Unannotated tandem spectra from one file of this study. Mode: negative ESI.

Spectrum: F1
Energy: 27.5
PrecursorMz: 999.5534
data:
  309.207: 1.00
  197.118: 0.45
  397.135: 0.19
  291.197: 0.19
  415.146: 0.14
  71.013: 0.10
  111.080: 0.09
  89.023: 0.09
  211.133: 0.08
  101.023: 0.07
  310.211: 0.07
  113.023: 0.04
  169.123: 0.04

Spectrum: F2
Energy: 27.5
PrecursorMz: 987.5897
data:
  311.223: 1.00
  397.135: 0.39
  277.217: 0.21
  415.146: 0.13
  211.133: 0.11
  71.013: 0.09
  171.102: 0.08
  293.212: 0.08
  89.023: 0.08
  101.023: 0.07
  312.227: 0.07
  197.118: 0.06
  235.082: 0.04

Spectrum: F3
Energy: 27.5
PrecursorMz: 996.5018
data:
  309.206: 1.00
  209.117: 0.97
  161.023: 0.76
  96.959: 0.74
  171.102: 0.67
  135.044: 0.67
  191.056: 0.63
  78.958: 0.56
  71.013: 0.54
  121.028: 0.53
  211.134: 0.47
  351.837: 0.44
  291.195: 0.44
  93.034: 0.40

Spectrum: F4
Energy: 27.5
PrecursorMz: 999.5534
data:
  291.197: 1.00
  309.207: 0.55
  293.212: 0.51
  397.136: 0.40
  197.118: 0.31
  71.013: 0.30
  89.023: 0.23
  307.191: 0.22
  289.181: 0.22
  415.146: 0.22
  101.023: 0.21
  113.023: 0.14
  111.081: 0.10
  195.138: 0.09

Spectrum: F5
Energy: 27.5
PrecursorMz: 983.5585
data:
  293.212: 1.00
  291.197: 0.86
  397.135: 0.28
  71.013: 0.19
  89.023: 0.16
  415.145: 0.15
  101.023: 0.14
  195.138: 0.12
  111.080: 0.09
  113.023: 0.08
  294.216: 0.07
  223.133: 0.06
  179.055: 0.06
  125.023: 0.06

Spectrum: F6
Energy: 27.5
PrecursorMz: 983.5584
data:
  293.212: 1.00
  309.207: 0.74
  397.135: 0.32
  197.118: 0.30
  415.146: 0.20
  291.197: 0.18
  71.013: 0.17
  96.959: 0.14
  89.023: 0.12
  101.023: 0.11
  195.138: 0.08
  113.023: 0.07
  275.202: 0.07
  223.133: 0.07

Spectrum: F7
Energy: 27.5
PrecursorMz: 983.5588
data:
  309.207: 1.00
  293.212: 0.97
  397.135: 0.30
  197.118: 0.29
  291.197: 0.22
  415.145: 0.21
  71.013: 0.18
  89.023: 0.14
  101.023: 0.12
  113.023: 0.08
  195.139: 0.08
  294.215: 0.08
  211.133: 0.08
  223.133: 0.07

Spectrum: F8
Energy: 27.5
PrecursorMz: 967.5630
data:
  293.212: 1.00
  397.135: 0.15
  415.146: 0.10
  71.013: 0.08
  195.138: 0.07
  294.215: 0.06
  89.023: 0.06
  223.134: 0.05
  275.202: 0.05
  101.023: 0.05

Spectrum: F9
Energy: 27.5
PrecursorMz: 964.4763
data:
  71.013: 1.00
  209.118: 0.86
  191.055: 0.46
  89.023: 0.43
  101.023: 0.29
  161.024: 0.28
  207.102: 0.28
  670.282: 0.28
  116.928: 0.26
  345.990: 0.26
  133.029: 0.26
  187.040: 0.26
  78.958: 0.26
  952.976: 0.25

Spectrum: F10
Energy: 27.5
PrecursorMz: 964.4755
data:
  209.118: 1.00
  71.013: 0.86
  191.055: 0.65
  133.029: 0.48
  89.023: 0.43
  78.958: 0.41
  871.480: 0.33
  201.056: 0.32
  135.044: 0.31
  947.752: 0.30
  307.192: 0.30
  177.018: 0.30
  173.046: 0.27
  181.075: 0.27

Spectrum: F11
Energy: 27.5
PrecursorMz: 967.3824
data:
  481.172: 1.00
  93.033: 1.00
  173.045: 0.53
  87.008: 0.17
  134.036: 0.16
  111.044: 0.14
  67.018: 0.14
  449.145: 0.12
  482.175: 0.09
  71.013: 0.06

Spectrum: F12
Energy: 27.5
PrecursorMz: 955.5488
data:
  209.118: 1.00
  255.233: 0.48
  397.135: 0.45
  89.023: 0.18
  71.012: 0.17
  379.124: 0.15
  227.128: 0.11
  101.023: 0.10
  210.121: 0.09
  116.927: 0.08
  653.379: 0.08
  113.023: 0.07
  237.148: 0.07
  125.023: 0.06

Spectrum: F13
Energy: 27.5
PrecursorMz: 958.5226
data:
  497.501: 1.00
  465.748: 0.94
  299.285: 0.92
  242.757: 0.90
  206.927: 0.89
  79.956: 0.86
  79.961: 0.76

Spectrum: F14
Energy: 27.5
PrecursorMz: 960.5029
data:
  397.134: 1.00
  71.013: 0.78
  327.217: 0.74
  78.958: 0.64
  960.502: 0.62
  255.233: 0.52
  253.215: 0.49
  211.133: 0.49
  171.102: 0.48
  101.023: 0.44
  415.145: 0.43
  88.987: 0.43
  80.964: 0.35
  89.023: 0.27

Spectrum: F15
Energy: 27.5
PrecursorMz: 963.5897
data:
  327.218: 1.00
  397.135: 0.53
  255.233: 0.37
  171.102: 0.21
  71.013: 0.18
  415.146: 0.15
  89.023: 0.14
  101.023: 0.13
  211.133: 0.11
  85.028: 0.10
  229.144: 0.08
  309.207: 0.08
  328.221: 0.07
  113.023: 0.07

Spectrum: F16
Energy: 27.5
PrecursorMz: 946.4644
data:
  116.928: 1.00
  277.218: 0.20
  209.117: 0.15
  397.134: 0.12
  80.964: 0.12
  207.102: 0.11
  71.012: 0.11
  73.028: 0.08
  89.023: 0.08
  99.925: 0.08
  278.220: 0.08
  946.477: 0.07
  886.484: 0.07
  398.136: 0.07

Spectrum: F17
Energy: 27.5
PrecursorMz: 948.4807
data:
  209.117: 1.00
  71.013: 0.41
  227.128: 0.25
  255.232: 0.24
  171.102: 0.19
  78.958: 0.16
  397.133: 0.16
  277.217: 0.16
  96.958: 0.15
  89.023: 0.15
  293.212: 0.14
  555.596: 0.14
  698.300: 0.13
  253.093: 0.13

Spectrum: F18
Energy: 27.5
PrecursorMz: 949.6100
data:
  295.228: 1.00
  397.135: 0.64
  255.233: 0.33
  415.146: 0.19
  71.013: 0.14
  195.138: 0.14
  277.217: 0.13
  89.023: 0.12
  101.023: 0.11
  296.231: 0.08
  235.082: 0.06
  653.375: 0.05
  113.023: 0.05
  125.023: 0.05

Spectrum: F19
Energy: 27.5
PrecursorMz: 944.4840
data:
  223.134: 1.00
  277.217: 0.55
  278.220: 0.41
  224.137: 0.40
  71.013: 0.35
  225.140: 0.25
  397.133: 0.24
  399.138: 0.24
  101.023: 0.21
  89.023: 0.21
  605.267: 0.19
  279.223: 0.18
  113.023: 0.16
  209.117: 0.16

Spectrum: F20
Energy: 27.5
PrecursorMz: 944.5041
data:
  207.102: 1.00
  884.472: 0.92
  277.217: 0.70
  397.134: 0.61
  278.220: 0.42
  109.065: 0.42
  71.012: 0.39
  225.113: 0.35
  101.023: 0.33
  208.105: 0.30
  80.964: 0.30
  89.023: 0.28
  398.137: 0.21
  163.111: 0.21

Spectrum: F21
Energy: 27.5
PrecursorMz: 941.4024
data:
  189.128: 1.00
  481.172: 0.99
  93.033: 0.85
  173.045: 0.68
  71.013: 0.68
  101.023: 0.65
  73.028: 0.61
  113.023: 0.32
  161.045: 0.24
  89.023: 0.23
  134.036: 0.19
  83.013: 0.17
  87.008: 0.17
  482.175: 0.14

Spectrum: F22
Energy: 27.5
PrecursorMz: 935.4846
data:
  71.013: 1.00
  293.212: 0.89
  171.102: 0.47
  201.113: 0.43
  209.118: 0.37
  397.134: 0.35
  291.197: 0.29
  89.023: 0.21
  225.114: 0.20
  101.023: 0.19
  415.146: 0.18
  935.486: 0.16
  207.101: 0.15
  113.023: 0.13

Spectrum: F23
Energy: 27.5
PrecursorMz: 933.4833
data:
  255.233: 1.00
  397.135: 0.71
  71.012: 0.67
  201.113: 0.45
  171.102: 0.39
  897.507: 0.38
  225.113: 0.30
  861.484: 0.26
  101.023: 0.25
  89.023: 0.22
  199.097: 0.20
  835.467: 0.19
  207.102: 0.18
  113.023: 0.15

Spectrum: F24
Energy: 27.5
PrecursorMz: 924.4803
data:
  71.013: 1.00
  283.265: 0.60
  255.233: 0.49
  864.493: 0.45
  207.101: 0.43
  397.134: 0.42
  116.927: 0.40
  89.023: 0.35
  171.101: 0.34
  256.237: 0.25
  101.023: 0.25
  225.113: 0.24
  70.973: 0.21
  109.064: 0.21

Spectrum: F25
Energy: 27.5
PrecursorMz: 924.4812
data:
  209.118: 1.00
  255.233: 0.80
  864.494: 0.57
  256.235: 0.39
  397.137: 0.38
  71.012: 0.28
  210.121: 0.24
  225.112: 0.22
  101.023: 0.18
  226.116: 0.18
  116.927: 0.16
  89.024: 0.15
  654.378: 0.14
  227.128: 0.14

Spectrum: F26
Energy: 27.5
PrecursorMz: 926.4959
data:
  209.117: 1.00
  277.216: 0.90
  71.012: 0.75
  397.133: 0.56
  78.958: 0.40
  80.964: 0.36
  678.315: 0.33
  255.233: 0.30
  769.856: 0.29
  731.770: 0.28
  665.320: 0.27
  299.251: 0.25
  68.985: 0.23

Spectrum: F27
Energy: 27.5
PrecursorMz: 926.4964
data:
  209.118: 1.00
  397.136: 0.39
  786.245: 0.36
  210.121: 0.34
  255.232: 0.32
  635.929: 0.32
  71.013: 0.31
  542.405: 0.30
  94.021: 0.27
  113.139: 0.26
  118.025: 0.24

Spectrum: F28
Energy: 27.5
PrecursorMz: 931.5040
data:
  209.118: 1.00
  397.135: 0.65
  931.503: 0.56
  255.233: 0.51
  227.128: 0.26
  379.126: 0.22
  653.375: 0.20
  71.013: 0.16
  89.023: 0.12
  589.250: 0.11
  210.122: 0.10
  845.496: 0.10
  113.023: 0.10
  78.958: 0.09

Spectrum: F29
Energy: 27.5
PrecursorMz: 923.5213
data:
  209.118: 1.00
  255.233: 0.57
  397.135: 0.42
  71.012: 0.17
  379.125: 0.14
  101.023: 0.13
  89.023: 0.11
  227.129: 0.10
  113.023: 0.07
  235.082: 0.05
  653.376: 0.05
  415.146: 0.05
  125.023: 0.05
  210.121: 0.05

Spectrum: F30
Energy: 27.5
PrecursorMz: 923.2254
data:
  299.019: 1.00
  271.025: 0.42
  300.024: 0.10
  199.039: 0.05

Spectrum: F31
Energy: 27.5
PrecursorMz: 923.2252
data:
  299.019: 1.00
  271.025: 0.43
  300.024: 0.09
  199.040: 0.05
  243.030: 0.04

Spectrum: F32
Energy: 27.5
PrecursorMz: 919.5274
data:
  223.134: 1.00
  255.233: 0.65
  397.135: 0.61
  71.013: 0.21
  89.023: 0.17
  379.125: 0.14
  101.023: 0.14
  603.267: 0.10
  653.378: 0.09
  116.927: 0.09
  415.145: 0.09
  113.023: 0.09
  859.508: 0.08
  195.139: 0.07

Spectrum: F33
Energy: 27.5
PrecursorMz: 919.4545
data:
  373.223: 1.00
  415.233: 0.96
  71.013: 0.68
  191.055: 0.48
  101.023: 0.48
  85.028: 0.35
  113.023: 0.28
  161.045: 0.25
  73.028: 0.23
  93.033: 0.17
  133.028: 0.16
  83.013: 0.13
  173.045: 0.12
  161.024: 0.11

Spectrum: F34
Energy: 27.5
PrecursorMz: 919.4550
data:
  415.234: 1.00
  373.223: 0.88
  71.013: 0.71
  101.023: 0.61
  85.028: 0.36
  113.023: 0.31
  161.045: 0.30
  73.028: 0.29
  191.056: 0.20
  133.029: 0.17
  89.023: 0.15
  83.013: 0.12
  416.237: 0.11
  93.033: 0.11

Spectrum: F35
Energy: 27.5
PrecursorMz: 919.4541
data:
  101.023: 1.00
  73.028: 0.90
  71.012: 0.80
  113.023: 0.40
  161.045: 0.39
  83.013: 0.31
  149.045: 0.27
  89.023: 0.19
  221.066: 0.16
  119.034: 0.15
  143.034: 0.13
  85.028: 0.12
  131.034: 0.12
  415.234: 0.07

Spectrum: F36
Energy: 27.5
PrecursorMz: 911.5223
data:
  71.013: 1.00
  255.233: 0.76
  207.102: 0.62
  397.135: 0.35
  225.113: 0.35
  861.487: 0.31
  911.521: 0.28
  89.023: 0.21
  101.023: 0.16
  116.927: 0.16
  113.023: 0.15
  163.112: 0.13
  109.064: 0.13
  862.492: 0.12

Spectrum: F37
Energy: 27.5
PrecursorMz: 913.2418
data:
  463.088: 1.00
  300.028: 0.85
  191.056: 0.76
  257.082: 0.42
  271.025: 0.40
  301.035: 0.36
  213.092: 0.34
  449.145: 0.30
  275.093: 0.29
  231.102: 0.28
  173.045: 0.27
  255.030: 0.21
  93.033: 0.14
  151.003: 0.09

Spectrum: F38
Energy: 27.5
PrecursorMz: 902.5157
data:
  171.102: 1.00
  277.217: 0.97
  397.135: 0.74
  71.013: 0.56
  201.112: 0.50
  225.112: 0.48
  89.023: 0.44
  278.220: 0.42
  209.118: 0.41
  101.023: 0.34
  116.927: 0.28
  172.106: 0.27
  398.138: 0.27
  113.023: 0.26

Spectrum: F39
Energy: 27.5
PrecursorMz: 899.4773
data:
  209.118: 1.00
  397.135: 0.58
  255.233: 0.56
  899.483: 0.36
  227.128: 0.24
  80.964: 0.24
  71.012: 0.20
  75.007: 0.19
  89.023: 0.16
  379.124: 0.14
  101.023: 0.13
  415.146: 0.12
  78.958: 0.10
  179.055: 0.09

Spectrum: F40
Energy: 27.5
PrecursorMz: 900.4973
data:
  80.964: 1.00
  96.959: 0.87
  116.928: 0.79
  71.012: 0.73
  277.216: 0.72
  78.958: 0.68
  293.211: 0.47
  225.113: 0.47
  101.023: 0.42
  197.117: 0.40
  89.023: 0.40
  207.102: 0.40
  171.102: 0.38
  62.984: 0.29

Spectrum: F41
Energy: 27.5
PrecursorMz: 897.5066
data:
  71.013: 1.00
  255.233: 0.75
  171.102: 0.47
  397.135: 0.46
  207.102: 0.21
  89.023: 0.21
  101.023: 0.20
  897.507: 0.20
  201.112: 0.17
  225.113: 0.14
  199.097: 0.13
  415.146: 0.13
  861.488: 0.12
  113.023: 0.10

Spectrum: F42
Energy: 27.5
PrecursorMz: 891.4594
data:
  413.218: 1.00
  71.013: 0.51
  191.056: 0.45
  433.244: 0.35
  101.023: 0.33
  371.208: 0.29
  89.023: 0.25
  85.028: 0.24
  113.023: 0.22
  353.196: 0.17
  73.028: 0.13
  161.045: 0.13
  414.221: 0.09
  135.044: 0.09

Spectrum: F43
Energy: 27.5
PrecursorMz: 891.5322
data:
  209.118: 1.00
  283.264: 0.59
  397.135: 0.42
  71.012: 0.16
  89.023: 0.14
  101.023: 0.14
  227.128: 0.12
  415.145: 0.10
  379.124: 0.08
  113.023: 0.06
  235.082: 0.06
  210.121: 0.05
  125.023: 0.05
  284.268: 0.05

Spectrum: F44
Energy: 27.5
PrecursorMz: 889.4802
data:
  171.102: 1.00
  277.217: 0.65
  397.135: 0.42
  71.013: 0.19
  379.124: 0.16
  89.023: 0.13
  101.023: 0.12
  415.146: 0.08
  113.023: 0.07
  235.082: 0.07
  125.023: 0.07
  278.221: 0.05
  85.028: 0.05
  87.008: 0.05

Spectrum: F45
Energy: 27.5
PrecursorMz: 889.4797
data:
  171.102: 1.00
  277.217: 0.56
  397.135: 0.47
  71.012: 0.18
  379.125: 0.16
  89.023: 0.16
  101.023: 0.11
  125.023: 0.08
  415.145: 0.08
  113.023: 0.07
  481.255: 0.06
  235.082: 0.06
  87.007: 0.05
  85.028: 0.05

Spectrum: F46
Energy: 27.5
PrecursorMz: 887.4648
data:
  887.464: 1.00
  169.123: 0.64
  71.013: 0.17
  89.023: 0.11
  101.023: 0.11
  151.112: 0.10
  293.212: 0.10
  213.113: 0.09
  96.959: 0.08
  61.987: 0.08
  116.927: 0.06
  113.023: 0.05
  87.008: 0.04
  221.066: 0.04

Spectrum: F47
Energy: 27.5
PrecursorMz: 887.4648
data:
  887.464: 1.00
  169.123: 0.37
  293.212: 0.19
  116.928: 0.14
  71.013: 0.12
  151.112: 0.10
  101.023: 0.09
  89.023: 0.09
  61.987: 0.07
  195.138: 0.06
  213.113: 0.05
  96.959: 0.05
  113.024: 0.05
  97.065: 0.04

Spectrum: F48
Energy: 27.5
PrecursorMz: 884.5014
data:
  61.987: 1.00

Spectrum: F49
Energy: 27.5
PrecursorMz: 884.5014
data:
  61.987: 1.00

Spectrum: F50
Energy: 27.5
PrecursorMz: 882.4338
data:
  61.987: 1.00

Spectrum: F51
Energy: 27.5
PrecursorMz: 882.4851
data:
  61.987: 1.00

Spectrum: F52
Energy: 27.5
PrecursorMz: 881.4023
data:
  849.376: 1.00
  197.118: 0.64
  209.118: 0.63
  881.406: 0.50
  850.379: 0.21
  71.013: 0.18
  89.023: 0.14
  161.024: 0.10
  101.023: 0.09
  179.107: 0.07
  179.034: 0.06
  113.023: 0.06
  83.049: 0.06
  69.033: 0.06

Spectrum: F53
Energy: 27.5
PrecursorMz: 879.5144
data:
  80.964: 1.00
  879.513: 0.67
  225.007: 0.27
  79.956: 0.23
  94.980: 0.22
  164.986: 0.16
  71.013: 0.10
  78.985: 0.09
  148.990: 0.09
  152.985: 0.08
  134.975: 0.08
  122.975: 0.05

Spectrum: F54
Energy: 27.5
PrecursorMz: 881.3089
data:
  161.024: 1.00
  133.029: 0.57
  881.309: 0.45
  719.277: 0.16
  135.044: 0.13
  71.013: 0.12
  202.063: 0.12
  187.076: 0.09
  89.023: 0.09
  179.034: 0.08
  231.102: 0.08
  101.023: 0.07
  113.023: 0.05
  132.021: 0.04

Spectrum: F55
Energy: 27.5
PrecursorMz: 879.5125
data:
  293.212: 1.00
  289.181: 0.43
  307.191: 0.43
  253.093: 0.21
  255.233: 0.19
  71.013: 0.17
  171.102: 0.15
  397.136: 0.12
  89.023: 0.11
  225.113: 0.10
  195.138: 0.10
  209.118: 0.09
  101.023: 0.09
  294.215: 0.08

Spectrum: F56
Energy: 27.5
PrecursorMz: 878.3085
data:
  179.034: 1.00
  61.987: 0.88
  135.044: 0.71
  161.023: 0.60
  718.248: 0.26
  133.029: 0.24
  487.146: 0.22
  815.312: 0.21
  88.987: 0.08
  113.023: 0.07
  85.028: 0.06
  134.037: 0.06
  71.013: 0.05
  201.055: 0.05

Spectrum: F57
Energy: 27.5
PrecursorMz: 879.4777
data:
  80.964: 1.00
  709.384: 0.49
  79.956: 0.46
  879.479: 0.31
  225.007: 0.26
  94.980: 0.21
  164.985: 0.15
  71.012: 0.11
  710.388: 0.08
  152.985: 0.08
  122.975: 0.06
  134.975: 0.06
  148.990: 0.06
  765.414: 0.06

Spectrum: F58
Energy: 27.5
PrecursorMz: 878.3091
data:
  179.034: 1.00
  61.987: 0.79
  161.024: 0.74
  135.044: 0.70
  133.029: 0.35
  815.313: 0.33
  718.248: 0.28
  487.146: 0.18
  816.316: 0.08
  113.023: 0.08
  201.055: 0.07
  71.013: 0.07
  134.037: 0.05
  85.028: 0.05

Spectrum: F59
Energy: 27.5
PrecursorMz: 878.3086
data:
  179.034: 1.00
  161.024: 0.77
  61.987: 0.71
  135.044: 0.70
  133.029: 0.34
  815.313: 0.32
  718.248: 0.28
  487.146: 0.21
  113.023: 0.09
  201.055: 0.07
  85.028: 0.06
  816.318: 0.06
  71.013: 0.05
  187.076: 0.05

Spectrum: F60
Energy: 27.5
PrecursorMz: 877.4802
data:
  877.480: 1.00
  197.118: 0.58
  255.233: 0.31
  71.013: 0.15
  89.023: 0.12
  101.023: 0.10
  69.033: 0.05
  179.107: 0.04
  113.023: 0.04
  397.136: 0.04
  161.096: 0.03
  85.028: 0.03
  223.097: 0.03
  119.034: 0.03

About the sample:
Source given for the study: Liriodendron chinense
Mass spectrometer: Q Exactive
Data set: Reference metabolome of Liriodendron chinense, several tissues, redundant spectra removed
